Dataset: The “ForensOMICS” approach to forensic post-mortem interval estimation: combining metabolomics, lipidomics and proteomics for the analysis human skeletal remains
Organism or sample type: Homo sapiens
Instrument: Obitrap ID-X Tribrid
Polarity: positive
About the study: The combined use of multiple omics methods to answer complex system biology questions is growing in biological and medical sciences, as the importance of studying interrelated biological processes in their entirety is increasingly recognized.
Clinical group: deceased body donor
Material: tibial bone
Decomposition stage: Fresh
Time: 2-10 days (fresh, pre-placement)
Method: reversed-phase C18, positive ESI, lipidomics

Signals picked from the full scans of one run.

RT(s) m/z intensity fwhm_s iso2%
142 816.641 4.9e5 3 -
142 760.542 4.9e5 2 -
142 442.354 4.8e5 3 -
142 1096.793 4.8e5 3 -
142 622.106 4.7e5 3 -
142 964.715 4.7e5 3 -
142 1184.846 4.4e5 3 -
142 585.442 4.1e5 2 -
142 733.551 4.1e5 3 -
142 760.579 4.0e5 4 -
142 832.635 4.0e5 5 -
142 923.638 3.6e5 3 -
142 804.605 3.4e5 2 -
142 642.446 3.3e5 5 -
142 728.589 3.2e5 3 -
142 371.103 3.2e5 5 -
142 636.781 3.0e5 9 -
142 735.024 3.0e5 3 -
142 920.614 2.9e5 3 -
142 607.764 2.9e5 2 -
142 572.463 2.9e5 7 -
142 541.415 2.8e5 8 -
142 686.506 2.8e5 3 -
143 568.401 1.0e6 5 -
143 478.329 5.0e5 6 -
143 499.467 4.4e5 4 -
143 534.296 4.9e5 5 -
144 539.385 8.1e5 7 -
144 1013.655 5.0e5 4 -
144 586.310 4.3e5 6 -
144 426.359 3.6e5 7 -
144 898.602 3.3e5 9 -
144 991.673 1.4e6 5 15
144 674.463 3.5e5 5 -
144 795.623 3.0e5 5 -
145 526.314 1.4e6 7 -
145 580.293 6.3e5 6 -
145 1017.688 6.3e5 4 -
145 962.736 5.4e5 4 -
145 399.359 3.8e5 6 -
